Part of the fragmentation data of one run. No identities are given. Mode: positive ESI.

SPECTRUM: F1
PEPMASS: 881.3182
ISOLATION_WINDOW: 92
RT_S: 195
|m/e|I|
|---|---|
|204.089|417|
|735.138|352|
|877.445|999|
|877.492|483|
|877.946|620|
|877.988|418|
|888.442|749|
|888.482|534|
|889.470|296|
|889.966|307|
|896.466|446|
|896.937|309|
|899.957|412|
|900.421|286|

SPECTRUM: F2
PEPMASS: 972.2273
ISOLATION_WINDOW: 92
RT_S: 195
|m/e|I|
|---|---|
|168.065|563|
|186.072|486|
|204.085|999|
|366.138|511|
|756.715|551|
|758.251|552|
|763.782|616|
|816.614|509|
|830.535|578|
|837.501|580|
|850.374|519|
|874.872|494|
|881.350|529|
|986.818|560|

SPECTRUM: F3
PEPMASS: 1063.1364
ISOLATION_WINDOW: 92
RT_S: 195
|m/e|I|
|---|---|
|526.244|620|
|681.459|529|
|682.585|588|
|751.707|494|
|785.585|883|
|801.540|893|
|840.934|588|
|841.565|588|
|844.501|654|
|862.508|595|
|882.263|535|
|936.340|999|
|956.332|487|
|1059.248|586|

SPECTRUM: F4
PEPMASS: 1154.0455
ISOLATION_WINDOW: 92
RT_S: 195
|m/e|I|
|---|---|
|526.237|842|
|644.794|678|
|741.647|818|
|743.595|910|
|756.402|826|
|814.553|857|
|826.238|767|
|879.835|693|
|896.791|999|
|912.413|806|
|933.037|713|
|973.652|780|
|974.230|781|
|1025.254|855|

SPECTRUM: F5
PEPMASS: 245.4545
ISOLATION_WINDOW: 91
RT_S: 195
|m/e|I|
|---|---|
|141.956|218|
|149.021|270|
|207.030|294|
|215.473|346|
|223.061|920|
|267.060|692|
|268.152|382|
|273.171|230|
|277.153|999|
|277.491|405|
|279.158|297|
|281.049|409|
|284.832|282|
|286.162|556|

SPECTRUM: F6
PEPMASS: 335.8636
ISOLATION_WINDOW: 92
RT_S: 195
|m/e|I|
|---|---|
|221.124|80|
|281.048|229|
|294.671|83|
|297.080|153|
|334.173|385|
|334.673|141|
|351.282|193|
|351.584|999|
|351.787|410|
|351.986|245|
|352.190|113|
|363.686|101|
|373.262|96|
|419.221|152|

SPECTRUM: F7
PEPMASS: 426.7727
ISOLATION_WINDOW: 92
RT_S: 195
|m/e|I|
|---|---|
|386.195|77|
|388.212|57|
|404.205|54|
|414.229|53|
|415.225|70|
|439.229|999|
|439.479|564|
|439.731|330|
|439.978|124|
|547.606|118|
|547.944|115|
|548.272|42|
|888.474|68|

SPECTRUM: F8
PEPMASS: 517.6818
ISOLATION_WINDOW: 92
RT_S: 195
|m/e|I|
|---|---|
|281.046|120|
|303.206|194|
|439.806|143|
|441.797|999|
|442.794|381|
|443.796|263|
|445.788|447|
|459.805|191|
|478.747|199|
|486.250|128|
|489.258|478|
|490.268|120|
|504.246|122|
|506.267|172|

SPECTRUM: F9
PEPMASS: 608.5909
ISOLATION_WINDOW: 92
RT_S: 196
|m/e|I|
|---|---|
|274.118|62|
|528.273|61|
|585.297|999|
|585.631|945|
|585.972|480|
|586.305|159|
|588.328|167|
|592.630|85|
|598.281|60|
|644.401|138|
|820.912|96|
|821.402|108|
|888.467|218|
|889.473|77|

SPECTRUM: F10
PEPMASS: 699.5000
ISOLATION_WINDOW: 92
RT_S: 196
|m/e|I|
|---|---|
|204.088|107|
|667.339|999|
|668.341|330|
|669.362|77|
|673.357|139|
|689.315|100|
|704.393|68|
|705.299|79|
|707.329|151|
|708.341|117|
|726.358|547|
|727.365|210|
|728.368|60|
|742.377|60|

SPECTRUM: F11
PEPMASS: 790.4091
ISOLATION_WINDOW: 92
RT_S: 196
|m/e|I|
|---|---|
|366.134|284|
|624.683|292|
|631.100|267|
|647.658|243|
|660.509|246|
|661.585|246|
|689.637|251|
|721.724|257|
|736.300|375|
|748.349|697|
|829.428|259|
|829.455|999|
|830.446|275|
|830.478|429|

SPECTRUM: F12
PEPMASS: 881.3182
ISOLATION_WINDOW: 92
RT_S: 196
|m/e|I|
|---|---|
|204.091|289|
|738.337|235|
|866.423|238|
|877.446|675|
|877.481|534|
|877.957|999|
|878.453|754|
|882.390|445|
|888.422|248|
|888.476|576|
|888.940|456|
|889.483|327|
|896.476|242|
|899.935|277|

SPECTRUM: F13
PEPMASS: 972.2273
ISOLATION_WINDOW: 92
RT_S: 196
|m/e|I|
|---|---|
|138.054|466|
|204.093|612|
|526.233|999|
|527.232|400|
|770.427|484|
|771.280|573|
|845.362|415|
|863.853|420|
|867.328|654|
|891.398|426|
|919.359|385|
|919.856|745|
|921.352|530|
|929.467|435|

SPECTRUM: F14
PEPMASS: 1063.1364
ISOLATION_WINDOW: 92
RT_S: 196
|m/e|I|
|---|---|
|782.655|907|
|804.172|818|
|813.574|822|
|820.997|826|
|859.335|951|
|879.364|961|
|886.303|965|
|917.410|982|
|919.270|819|
|941.323|884|
|943.347|996|
|945.457|997|
|949.318|999|
|958.306|892|

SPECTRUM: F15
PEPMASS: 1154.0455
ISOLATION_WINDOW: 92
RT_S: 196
|m/e|I|
|---|---|
|313.137|547|
|580.167|610|
|794.426|713|
|841.457|653|
|898.280|590|
|912.270|637|
|933.658|773|
|940.774|647|
|942.459|647|
|953.151|608|
|953.467|608|
|984.576|794|
|1018.267|718|
|1043.219|999|

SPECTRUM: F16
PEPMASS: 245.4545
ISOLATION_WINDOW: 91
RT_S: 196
|m/e|I|
|---|---|
|175.115|72|
|215.475|999|
|215.808|294|
|216.142|75|
|223.062|114|
|264.166|519|
|264.668|158|
|267.060|89|
|273.172|479|
|273.674|130|
|277.155|224|
|277.490|77|
|286.168|90|
|303.210|116|

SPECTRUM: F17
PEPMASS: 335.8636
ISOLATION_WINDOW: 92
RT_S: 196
|m/e|I|
|---|---|
|281.048|239|
|297.080|176|
|322.707|791|
|323.209|249|
|334.173|207|
|351.281|152|
|351.585|999|
|351.787|418|
|351.987|246|
|352.187|123|
|363.686|845|
|364.189|318|
|450.218|109|
|613.278|199|

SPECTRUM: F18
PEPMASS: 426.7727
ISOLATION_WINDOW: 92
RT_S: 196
|m/e|I|
|---|---|
|386.195|96|
|388.212|59|
|404.206|49|
|415.229|115|
|416.294|117|
|422.221|48|
|439.230|999|
|439.481|657|
|439.733|334|
|439.982|129|
|440.232|48|
|547.610|111|
|547.940|57|
|888.472|48|

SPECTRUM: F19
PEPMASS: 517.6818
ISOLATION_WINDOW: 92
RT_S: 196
|m/e|I|
|---|---|
|303.211|131|
|441.798|999|
|442.795|301|
|443.800|184|
|445.792|257|
|459.811|249|
|478.750|131|
|484.240|114|
|506.271|113|
|517.314|98|
|522.794|100|
|535.212|113|
|545.335|249|
|546.342|115|

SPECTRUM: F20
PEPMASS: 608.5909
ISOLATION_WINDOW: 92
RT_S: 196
|m/e|I|
|---|---|
|585.305|787|
|585.636|683|
|585.970|362|
|586.325|59|
|588.331|193|
|593.320|82|
|613.281|154|
|618.350|58|
|640.775|53|
|644.405|999|
|645.408|328|
|820.902|80|
|821.413|78|
|888.474|174|

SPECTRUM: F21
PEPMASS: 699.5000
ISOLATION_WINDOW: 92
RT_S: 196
|m/e|I|
|---|---|
|666.382|84|
|667.340|96|
|667.370|74|
|668.350|85|
|688.363|47|
|698.320|40|
|726.363|999|
|727.363|339|
|728.373|109|
|748.341|59|

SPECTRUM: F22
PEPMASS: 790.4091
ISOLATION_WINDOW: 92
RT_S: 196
|m/e|I|
|---|---|
|674.299|230|
|690.266|300|
|697.319|201|
|706.304|236|
|718.260|254|
|720.276|314|
|721.296|264|
|736.253|198|
|748.354|823|
|757.268|253|
|780.296|195|
|786.301|249|
|829.446|999|
|830.440|517|

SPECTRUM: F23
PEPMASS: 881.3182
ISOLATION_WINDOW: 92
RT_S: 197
|m/e|I|
|---|---|
|526.230|340|
|704.318|275|
|813.221|338|
|823.176|276|
|866.438|480|
|877.453|759|
|877.484|460|
|877.953|999|
|878.444|592|
|878.954|274|
|888.471|864|
|889.429|309|
|889.474|463|
|907.921|312|

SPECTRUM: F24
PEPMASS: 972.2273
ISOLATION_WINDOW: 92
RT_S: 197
|m/e|I|
|---|---|
|526.252|688|
|704.320|664|
|709.284|999|
|725.245|707|
|727.235|640|
|775.618|975|
|786.303|877|
|815.155|642|
|832.206|758|
|876.351|666|
|886.178|670|
|904.837|752|
|915.917|681|
|935.315|688|

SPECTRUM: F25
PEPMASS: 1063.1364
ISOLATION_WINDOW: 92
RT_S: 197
|m/e|I|
|---|---|
|704.333|921|
|706.463|802|
|742.290|740|
|746.203|660|
|788.516|763|
|810.169|817|
|827.534|999|
|883.317|808|
|890.300|811|
|929.188|828|
|936.333|647|
|943.157|649|
|947.451|743|
|982.827|852|

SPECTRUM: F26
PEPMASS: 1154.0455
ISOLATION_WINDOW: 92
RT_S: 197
|m/e|I|
|---|---|
|526.236|477|
|710.323|800|
|727.336|560|
|837.469|535|
|860.793|508|
|871.371|920|
|885.310|550|
|905.462|625|
|918.323|559|
|951.085|499|
|999.105|547|
|1015.270|736|
|1027.219|999|
|1035.534|669|

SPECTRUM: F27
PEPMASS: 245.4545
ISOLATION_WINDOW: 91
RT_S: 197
|m/e|I|
|---|---|
|175.117|88|
|197.126|56|
|208.651|59|
|215.475|999|
|215.808|243|
|216.143|50|
|223.061|44|
|264.167|541|
|264.668|148|
|273.173|440|
|273.673|108|
|277.155|58|
|286.184|53|
|303.211|117|

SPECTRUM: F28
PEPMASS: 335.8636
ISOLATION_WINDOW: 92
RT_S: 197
|m/e|I|
|---|---|
|281.048|109|
|297.079|85|
|303.210|97|
|315.173|89|
|322.706|999|
|323.209|303|
|351.585|232|
|351.786|135|
|363.686|799|
|364.188|279|
|416.294|91|
|450.214|103|
|545.335|105|
|613.279|204|

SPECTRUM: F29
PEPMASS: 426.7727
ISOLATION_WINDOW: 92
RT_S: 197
|m/e|I|
|---|---|
|386.196|183|
|388.214|86|
|404.206|148|
|415.230|200|
|416.296|582|
|417.299|142|
|419.896|146|
|420.225|97|
|426.278|82|
|439.230|999|
|439.479|777|
|439.730|360|
|439.981|145|
|547.614|82|

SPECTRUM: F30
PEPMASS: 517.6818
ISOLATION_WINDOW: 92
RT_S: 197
|m/e|I|
|---|---|
|371.785|110|
|441.796|999|
|442.798|340|
|443.798|194|
|445.793|340|
|459.811|290|
|484.236|278|
|504.257|111|
|506.275|112|
|507.266|125|
|535.219|176|
|545.334|435|
|546.337|139|
|557.188|156|

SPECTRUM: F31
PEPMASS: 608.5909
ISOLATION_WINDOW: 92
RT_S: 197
|m/e|I|
|---|---|
|585.299|156|
|585.632|101|
|585.976|46|
|613.278|130|
|614.289|59|
|629.331|54|
|644.408|999|
|645.407|368|
|646.407|75|
|888.473|44|

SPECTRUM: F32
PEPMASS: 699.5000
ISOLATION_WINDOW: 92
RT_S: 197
|m/e|I|
|---|---|
|666.384|68|
|682.355|47|
|688.362|60|
|698.322|43|
|726.365|999|
|727.368|341|
|728.364|66|

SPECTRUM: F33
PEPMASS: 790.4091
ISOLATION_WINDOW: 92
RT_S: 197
|m/e|I|
|---|---|
|698.315|247|
|704.334|272|
|706.299|218|
|712.263|204|
|716.305|194|
|720.301|551|
|721.280|241|
|735.249|186|
|736.265|232|
|748.347|999|
|749.351|374|
|764.294|365|
|786.302|187|
|829.442|431|

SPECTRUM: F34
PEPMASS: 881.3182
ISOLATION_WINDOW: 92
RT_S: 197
|m/e|I|
|---|---|
|728.214|319|
|744.237|323|
|758.260|396|
|764.284|339|
|786.222|355|
|786.279|320|
|792.148|440|
|877.448|576|
|877.945|413|
|877.977|324|
|878.473|300|
|888.465|999|
|896.419|670|
|907.908|331|

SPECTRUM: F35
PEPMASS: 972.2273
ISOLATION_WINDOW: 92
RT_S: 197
|m/e|I|
|---|---|
|526.236|380|
|688.361|474|
|703.262|439|
|704.334|999|
|720.296|808|
|736.265|368|
|762.280|499|
|774.402|503|
|786.276|380|
|855.142|396|
|922.931|412|
|929.496|551|
|948.420|371|
|1044.577|438|

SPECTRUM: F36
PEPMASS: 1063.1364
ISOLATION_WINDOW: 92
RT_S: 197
|m/e|I|
|---|---|
|644.393|777|
|704.334|986|
|744.187|626|
|785.451|613|
|786.254|613|
|786.308|582|
|803.043|558|
|820.243|563|
|846.117|731|
|854.558|639|
|865.683|579|
|881.368|649|
|928.071|999|
|956.094|608|

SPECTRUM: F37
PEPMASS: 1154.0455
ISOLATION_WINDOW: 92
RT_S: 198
|m/e|I|
|---|---|
|688.377|485|
|704.321|831|
|819.240|489|
|842.143|991|
|848.125|746|
|849.616|498|
|856.345|999|
|881.710|634|
|893.505|595|
|937.579|784|
|966.004|707|
|966.404|796|
|1005.165|677|
|1089.365|470|

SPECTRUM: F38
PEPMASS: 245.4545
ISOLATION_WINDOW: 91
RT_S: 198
|m/e|I|
|---|---|
|175.117|91|
|197.126|53|
|208.652|60|
|215.475|999|
|215.809|234|
|216.143|61|
|223.060|51|
|264.167|559|
|264.668|145|
|273.173|503|
|273.674|123|
|286.182|50|
|303.210|123|

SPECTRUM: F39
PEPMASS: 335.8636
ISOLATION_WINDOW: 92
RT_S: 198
|m/e|I|
|---|---|
|281.048|113|
|297.079|73|
|303.212|94|
|315.169|73|
|322.707|999|
|323.209|266|
|351.584|85|
|351.788|67|
|363.686|733|
|364.190|224|
|416.295|94|
|450.217|77|
|545.336|102|
|613.278|176|

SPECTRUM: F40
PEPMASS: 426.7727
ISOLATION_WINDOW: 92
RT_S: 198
|m/e|I|
|---|---|
|386.194|346|
|387.201|101|
|388.211|133|
|404.206|218|
|415.232|181|
|416.294|999|
|417.298|234|
|419.895|188|
|420.231|133|
|426.278|130|
|439.229|705|
|439.482|517|
|439.732|217|
|466.196|92|

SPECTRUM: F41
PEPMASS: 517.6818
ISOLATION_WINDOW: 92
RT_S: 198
|m/e|I|
|---|---|
|371.792|146|
|439.804|159|
|441.799|999|
|442.798|316|
|443.800|226|
|445.791|451|
|446.796|132|
|459.806|209|
|460.809|122|
|482.191|113|
|484.232|275|
|535.216|125|
|545.332|440|
|557.192|155|

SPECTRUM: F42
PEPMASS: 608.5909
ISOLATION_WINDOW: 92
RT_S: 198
|m/e|I|
|---|---|
|585.302|44|
|585.637|44|
|613.280|145|
|614.275|47|
|644.405|999|
|645.406|344|

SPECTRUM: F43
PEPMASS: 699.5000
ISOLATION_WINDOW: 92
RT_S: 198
|m/e|I|
|---|---|
|666.385|108|
|667.334|49|
|682.361|42|
|698.321|45|
|726.360|999|
|727.362|334|
|728.363|44|

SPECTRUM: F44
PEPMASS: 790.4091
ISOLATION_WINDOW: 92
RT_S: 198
|m/e|I|
|---|---|
|697.305|299|
|698.328|322|
|704.318|300|
|710.343|224|
|720.290|437|
|736.276|346|
|737.255|236|
|748.344|999|
|749.342|418|
|764.314|513|
|765.316|313|
|770.323|378|
|786.285|372|
|829.438|350|

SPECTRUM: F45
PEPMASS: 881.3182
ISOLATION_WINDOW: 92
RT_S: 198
|m/e|I|
|---|---|
|660.272|661|
|691.665|564|
|704.337|569|
|739.270|700|
|742.290|906|
|750.196|999|
|758.290|945|
|772.219|745|
|778.260|778|
|818.242|614|
|877.972|699|
|888.444|672|
|922.019|586|
|929.465|589|

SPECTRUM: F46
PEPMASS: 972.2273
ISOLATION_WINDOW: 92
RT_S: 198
|m/e|I|
|---|---|
|660.278|598|
|720.286|867|
|723.591|521|
|752.232|638|
|766.132|537|
|772.132|539|
|782.203|650|
|786.269|507|
|800.234|585|
|812.271|663|
|820.088|999|
|825.305|594|
|835.124|672|
|929.364|591|

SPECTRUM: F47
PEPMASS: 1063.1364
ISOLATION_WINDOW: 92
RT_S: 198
|m/e|I|
|---|---|
|741.222|937|
|755.387|709|
|778.249|672|
|813.508|785|
|822.117|789|
|829.628|793|
|833.178|695|
|838.158|896|
|843.530|999|
|871.560|914|
|904.189|620|
|916.130|729|
|921.684|626|
|933.650|736|

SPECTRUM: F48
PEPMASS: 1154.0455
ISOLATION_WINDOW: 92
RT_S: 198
|m/e|I|
|---|---|
|781.555|680|
|784.307|530|
|799.406|764|
|808.450|999|
|846.163|708|
|904.537|732|
|921.490|739|
|936.586|496|
|951.162|583|
|955.116|752|
|958.303|502|
|982.446|678|
|1002.021|428|
|1004.092|428|

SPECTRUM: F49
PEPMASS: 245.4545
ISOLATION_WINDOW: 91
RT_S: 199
|m/e|I|
|---|---|
|175.117|76|
|197.126|49|
|208.650|45|
|215.475|999|
|215.810|245|
|216.143|56|
|223.061|62|
|264.168|543|
|264.668|138|
|267.060|44|
|273.172|487|
|273.673|112|
|286.177|52|
|303.212|115|

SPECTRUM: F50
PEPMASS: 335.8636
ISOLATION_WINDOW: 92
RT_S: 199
|m/e|I|
|---|---|
|281.048|230|
|297.080|147|
|303.211|99|
|315.167|86|
|322.707|999|
|323.209|298|
|323.709|68|
|351.282|146|
|363.686|710|
|364.186|247|
|416.293|85|
|450.213|87|
|545.336|108|
|613.279|162|

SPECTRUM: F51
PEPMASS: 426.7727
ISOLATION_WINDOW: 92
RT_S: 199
|m/e|I|
|---|---|
|386.197|601|
|387.199|143|
|388.212|198|
|389.213|109|
|402.192|143|
|404.205|302|
|405.210|100|
|416.294|999|
|417.296|194|
|419.895|79|
|426.281|104|
|439.233|244|
|439.483|263|
|439.734|87|

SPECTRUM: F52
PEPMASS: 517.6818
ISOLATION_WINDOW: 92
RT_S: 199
|m/e|I|
|---|---|
|371.789|164|
|439.800|196|
|441.798|999|
|442.801|471|
|443.801|290|
|445.791|525|
|446.791|163|
|459.804|237|
|460.815|112|
|463.805|114|
|484.229|194|
|488.264|115|
|506.272|136|
|545.333|202|

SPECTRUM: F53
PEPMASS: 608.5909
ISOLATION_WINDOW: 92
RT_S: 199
|m/e|I|
|---|---|
|613.278|103|
|640.285|99|
|640.778|47|
|640.810|54|
|641.266|44|
|644.408|999|
|645.406|274|
|646.411|62|
|764.348|199|
|765.352|149|

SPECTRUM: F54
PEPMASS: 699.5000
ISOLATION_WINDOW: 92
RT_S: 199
|m/e|I|
|---|---|
|335.187|44|
|666.384|115|
|667.330|53|
|667.388|75|
|668.363|71|
|682.343|61|
|688.364|44|
|726.365|999|
|727.365|334|
|728.359|51|
|748.346|53|

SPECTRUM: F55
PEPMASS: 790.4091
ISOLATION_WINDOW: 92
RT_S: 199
|m/e|I|
|---|---|
|580.637|245|
|620.244|253|
|641.539|269|
|704.319|346|
|706.241|308|
|710.332|283|
|735.290|367|
|738.274|236|
|742.276|382|
|748.340|999|
|749.346|291|
|764.293|280|
|786.306|325|
|829.449|250|

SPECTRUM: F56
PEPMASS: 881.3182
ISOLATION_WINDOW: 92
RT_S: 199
|m/e|I|
|---|---|
|580.655|999|
|648.590|963|
|706.317|583|
|718.656|719|
|744.336|599|
|757.256|604|
|757.621|638|
|762.534|606|
|763.563|640|
|767.501|608|
|779.500|613|
|785.573|615|
|840.459|566|
|929.466|892|

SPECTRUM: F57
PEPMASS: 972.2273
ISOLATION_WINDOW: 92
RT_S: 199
|m/e|I|
|---|---|
|655.560|464|
|704.312|481|
|736.645|492|
|739.996|438|
|752.647|607|
|754.563|442|
|760.589|999|
|762.494|500|
|772.179|447|
|775.382|448|
|782.286|563|
|784.688|789|
|834.167|436|
|858.578|442|

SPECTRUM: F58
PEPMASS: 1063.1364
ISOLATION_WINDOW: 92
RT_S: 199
|m/e|I|
|---|---|
|760.233|662|
|775.566|501|
|783.567|588|
|786.343|505|
|793.416|507|
|810.573|556|
|819.066|773|
|823.411|517|
|846.715|786|
|850.487|875|
|900.424|630|
|915.546|999|
|921.573|729|
|1135.387|506|

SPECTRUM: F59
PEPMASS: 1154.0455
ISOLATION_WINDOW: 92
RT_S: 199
|m/e|I|
|---|---|
|771.457|412|
|801.536|490|
|831.347|999|
|860.362|871|
|900.865|371|
|921.390|376|
|933.376|529|
|937.503|379|
|957.147|383|
|961.281|537|
|989.469|700|
|1010.428|393|
|1024.773|396|
|1093.425|409|

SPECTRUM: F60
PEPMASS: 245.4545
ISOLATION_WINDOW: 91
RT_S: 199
|m/e|I|
|---|---|
|175.117|55|
|215.475|999|
|215.809|264|
|216.142|54|
|223.060|176|
|264.167|476|
|264.668|126|
|267.060|109|
|273.172|490|
|273.498|118|
|273.675|96|
|281.047|68|
|286.166|91|
|303.210|92|

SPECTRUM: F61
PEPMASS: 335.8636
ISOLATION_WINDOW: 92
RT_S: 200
|m/e|I|
|---|---|
|281.048|639|
|282.049|179|
|297.079|484|
|298.078|123|
|299.066|162|
|303.209|103|
|322.706|999|
|323.210|319|
|325.230|104|
|351.282|546|
|363.684|787|
|364.189|305|
|373.262|160|
|613.279|145|

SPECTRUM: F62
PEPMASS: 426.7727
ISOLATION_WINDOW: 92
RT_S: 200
|m/e|I|
|---|---|
|382.683|207|
|386.195|999|
|387.196|249|
|388.210|396|
|389.212|359|
|390.224|195|
|402.188|199|
|404.205|559|
|405.207|185|
|409.736|370|
|416.296|437|
|439.836|281|
|469.232|343|
|764.347|235|

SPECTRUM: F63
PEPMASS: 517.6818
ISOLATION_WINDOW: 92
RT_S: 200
|m/e|I|
|---|---|
|371.793|117|
|439.801|159|
|441.797|999|
|442.797|398|
|443.802|228|
|444.802|89|
|445.798|326|
|446.793|184|
|449.789|126|
|459.809|141|
|463.801|103|
|488.259|93|
|506.275|134|
|558.322|91|

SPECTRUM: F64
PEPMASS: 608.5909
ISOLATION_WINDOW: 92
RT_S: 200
|m/e|I|
|---|---|
|370.132|126|
|387.159|82|
|481.162|59|
|516.201|84|
|640.276|558|
|640.777|286|
|641.286|153|
|644.403|206|
|651.264|67|
|747.337|60|
|764.352|999|
|765.351|443|
|766.357|116|
|949.428|85|

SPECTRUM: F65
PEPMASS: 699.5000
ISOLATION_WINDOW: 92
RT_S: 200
|m/e|I|
|---|---|
|429.174|122|
|565.187|112|
|573.199|109|
|658.246|178|
|659.249|352|
|659.755|277|
|663.326|126|
|667.234|109|
|667.332|140|
|668.357|118|
|670.757|114|
|671.253|114|
|726.359|999|
|727.351|213|

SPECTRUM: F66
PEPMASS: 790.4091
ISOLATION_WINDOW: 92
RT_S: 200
|m/e|I|
|---|---|
|586.611|347|
|631.651|280|
|640.617|350|
|667.672|274|
|680.545|277|
|696.644|308|
|704.587|338|
|764.360|617|
|765.348|323|
|818.461|999|
|818.500|410|
|819.456|365|
|820.489|274|
|829.448|306|

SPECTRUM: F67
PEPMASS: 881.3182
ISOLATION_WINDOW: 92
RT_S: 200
|m/e|I|
|---|---|
|675.172|460|
|681.584|693|
|689.161|418|
|693.171|419|
|714.594|426|
|718.689|427|
|727.605|597|
|733.144|431|
|750.139|436|
|762.538|440|
|789.112|448|
|796.609|999|
|840.477|719|
|869.340|496|

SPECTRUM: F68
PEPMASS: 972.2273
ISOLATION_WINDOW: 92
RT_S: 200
|m/e|I|
|---|---|
|738.585|587|
|742.550|736|
|745.532|590|
|750.648|592|
|760.547|795|
|769.124|999|
|778.586|603|
|784.395|605|
|784.554|706|
|800.658|918|
|830.605|831|
|858.545|792|
|859.659|528|
|878.525|534|

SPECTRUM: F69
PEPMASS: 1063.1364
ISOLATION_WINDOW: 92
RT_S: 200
|m/e|I|
|---|---|
|680.120|596|
|704.337|606|
|771.383|635|
|776.478|902|
|799.476|646|
|821.173|764|
|849.492|999|
|865.534|897|
|884.511|906|
|907.979|803|
|918.813|577|
|922.580|579|
|967.186|829|
|977.053|595|

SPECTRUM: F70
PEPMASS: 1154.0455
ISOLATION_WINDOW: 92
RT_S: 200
|m/e|I|
|---|---|
|832.486|839|
|840.441|949|
|843.426|845|
|843.512|951|
|859.556|853|
|879.552|863|
|893.488|979|
|893.581|979|
|907.651|877|
|911.437|988|
|931.574|999|
|945.378|895|
|979.256|797|
|995.274|860|

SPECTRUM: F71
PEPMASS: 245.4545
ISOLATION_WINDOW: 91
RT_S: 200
|m/e|I|
|---|---|
|215.474|536|
|215.808|136|
|223.062|310|
|235.125|134|
|264.167|308|
|267.059|260|
|273.171|290|
|273.495|999|
|273.828|359|
|279.666|236|
|281.049|145|
|338.144|130|
|353.196|179|
|505.264|156|

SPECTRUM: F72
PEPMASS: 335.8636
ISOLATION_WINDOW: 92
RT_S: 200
|m/e|I|
|---|---|
|281.047|944|
|282.049|264|
|297.080|713|
|298.082|173|
|299.066|251|
|322.705|577|
|323.205|197|
|325.231|179|
|338.145|240|
|351.281|999|
|352.287|158|
|353.198|168|
|363.686|395|
|373.263|251|

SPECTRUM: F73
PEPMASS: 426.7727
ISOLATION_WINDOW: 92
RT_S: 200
|m/e|I|
|---|---|
|382.680|200|
|386.195|493|
|389.209|167|
|404.208|258|
|409.740|718|
|410.242|265|
|427.190|258|
|435.180|999|
|435.682|306|
|439.836|377|
|440.169|258|
|469.236|467|
|635.252|341|
|764.355|270|

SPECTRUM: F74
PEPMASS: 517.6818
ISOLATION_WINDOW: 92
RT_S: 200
|m/e|I|
|---|---|
|371.794|112|
|439.805|118|
|441.797|999|
|442.796|370|
|443.797|198|
|445.788|252|
|446.791|109|
|449.787|97|
|459.806|219|
|482.821|106|
|488.258|107|
|505.267|402|
|506.267|252|
|558.317|196|

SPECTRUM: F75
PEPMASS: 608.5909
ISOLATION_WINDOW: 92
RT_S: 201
|m/e|I|
|---|---|
|313.109|45|
|370.131|110|
|387.159|54|
|481.166|52|
|498.195|83|
|516.199|99|
|640.278|698|
|640.779|426|
|641.278|72|
|651.277|59|
|651.776|53|
|764.352|999|
|765.356|347|
|766.349|53|

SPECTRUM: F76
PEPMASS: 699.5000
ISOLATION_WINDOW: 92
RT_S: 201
|m/e|I|
|---|---|
|650.243|577|
|650.747|375|
|659.248|999|
|659.752|748|
|667.740|435|
|668.232|348|
|670.244|363|
|671.232|309|
|678.221|350|
|678.744|463|
|679.217|319|
|697.205|315|
|726.359|345|
|727.359|322|

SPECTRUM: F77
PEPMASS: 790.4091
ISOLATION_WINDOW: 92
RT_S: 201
|m/e|I|
|---|---|
|580.587|119|
|634.679|130|
|649.676|136|
|669.705|155|
|680.671|156|
|718.641|138|
|726.646|139|
|728.641|185|
|733.633|116|
|764.353|722|
|765.349|190|
|765.382|136|
|818.464|999|
|819.463|368|

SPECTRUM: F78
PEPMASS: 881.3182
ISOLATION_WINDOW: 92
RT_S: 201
|m/e|I|
|---|---|
|585.630|50|
|618.225|58|
|648.586|55|
|728.215|54|
|769.579|79|
|786.609|49|
|805.591|52|
|806.566|59|
|869.343|999|
|870.352|441|
|871.346|205|
|871.389|64|
|872.371|84|
|891.331|107|

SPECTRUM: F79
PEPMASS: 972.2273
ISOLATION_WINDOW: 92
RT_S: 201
|m/e|I|
|---|---|
|684.608|588|
|746.652|580|
|763.516|552|
|780.531|698|
|786.431|631|
|789.424|632|
|798.427|636|
|811.474|569|
|812.595|641|
|815.550|999|
|820.676|931|
|822.570|538|
|843.071|943|
|855.542|804|

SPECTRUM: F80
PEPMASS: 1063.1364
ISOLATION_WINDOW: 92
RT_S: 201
|m/e|I|
|---|---|
|808.554|772|
|810.031|869|
|811.835|870|
|821.354|875|
|824.567|779|
|831.493|783|
|858.023|895|
|866.592|999|
|876.056|904|
|876.449|804|
|877.813|804|
|878.527|905|
|906.467|818|
|924.718|825|

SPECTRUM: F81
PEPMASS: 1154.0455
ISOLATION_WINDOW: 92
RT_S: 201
|m/e|I|
|---|---|
|801.486|805|
|882.520|792|
|891.319|743|
|893.686|956|
|906.562|749|
|908.313|803|
|935.529|870|
|971.175|554|
|975.261|999|
|986.576|670|
|995.487|785|
|1010.145|847|
|1015.606|793|
|1018.101|907|

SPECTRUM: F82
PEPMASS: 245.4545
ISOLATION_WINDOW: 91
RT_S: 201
|m/e|I|
|---|---|
|215.472|180|
|223.061|240|
|235.122|127|
|267.061|162|
|273.170|109|
|273.495|999|
|273.830|307|
|279.665|391|
|281.047|112|
|282.153|135|
|286.163|102|
|338.142|117|
|353.194|168|
|505.268|124|

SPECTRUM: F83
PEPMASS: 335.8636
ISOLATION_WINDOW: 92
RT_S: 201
|m/e|I|
|---|---|
|281.048|999|
|282.048|278|
|283.046|175|
|297.080|734|
|298.080|261|
|299.068|287|
|303.105|577|
|303.440|181|
|322.706|230|
|338.143|430|
|351.283|981|
|353.196|290|
|363.688|190|
|373.265|317|

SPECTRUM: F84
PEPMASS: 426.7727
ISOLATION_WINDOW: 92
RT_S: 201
|m/e|I|
|---|---|
|179.046|82|
|207.110|180|
|386.198|64|
|408.237|56|
|409.738|81|
|435.181|999|
|435.682|345|
|436.184|134|
|446.168|54|
|454.155|55|
|469.238|56|
|635.252|348|
|636.254|89|
|691.310|147|

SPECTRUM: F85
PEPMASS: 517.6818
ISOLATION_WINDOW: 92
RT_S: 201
|m/e|I|
|---|---|
|439.802|93|
|441.799|999|
|442.795|314|
|443.802|206|
|445.791|280|
|446.793|117|
|459.811|251|
|460.809|153|
|482.820|86|
|488.256|86|
|505.268|454|
|506.273|155|
|558.315|440|
|563.304|198|

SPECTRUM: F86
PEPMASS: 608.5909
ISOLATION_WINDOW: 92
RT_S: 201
|m/e|I|
|---|---|
|370.132|107|
|387.156|56|
|498.191|88|
|516.208|106|
|538.257|49|
|640.280|806|
|640.780|506|
|641.279|164|
|651.269|89|
|651.767|55|
|764.354|999|
|765.352|360|
|766.354|94|
|949.435|72|

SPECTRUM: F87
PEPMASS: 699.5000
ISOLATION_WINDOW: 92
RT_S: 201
|m/e|I|
|---|---|
|650.237|520|
|659.246|999|
|659.274|454|
|659.752|921|
|662.253|361|
|662.754|362|
|663.249|311|
|667.250|500|
|667.743|451|
|670.227|320|
|677.727|330|
|678.230|373|
|678.736|396|
|691.305|732|

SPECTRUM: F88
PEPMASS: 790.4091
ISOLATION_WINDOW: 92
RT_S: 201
|m/e|I|
|---|---|
|451.155|193|
|659.056|193|
|689.678|279|
|710.159|242|
|732.153|186|
|764.352|954|
|765.350|268|
|782.315|280|
|783.352|193|
|818.466|999|
|818.498|221|
|819.468|474|
|820.469|179|
|907.303|198|

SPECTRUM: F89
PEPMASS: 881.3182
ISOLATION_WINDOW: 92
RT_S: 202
|m/e|I|
|---|---|
|869.354|999|
|870.358|400|
|871.356|126|
|891.331|84|
|892.334|40|

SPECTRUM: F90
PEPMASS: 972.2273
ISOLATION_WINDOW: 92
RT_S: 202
|m/e|I|
|---|---|
|678.135|670|
|711.559|709|
|727.655|538|
|776.535|671|
|869.352|563|
|891.334|545|
|901.266|523|
|905.249|999|
|913.310|903|
|922.273|706|
|923.266|580|
|929.274|607|
|933.213|761|
|945.228|613|

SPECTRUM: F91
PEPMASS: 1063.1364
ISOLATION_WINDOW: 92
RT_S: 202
|m/e|I|
|---|---|
|700.128|999|
|850.977|696|
|858.181|931|
|859.147|582|
|869.355|761|
|899.953|596|
|930.176|667|
|931.191|546|
|937.236|608|
|969.228|804|
|992.150|563|
|998.122|565|
|999.173|628|
|1005.175|630|

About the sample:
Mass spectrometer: TripleTOF 6600
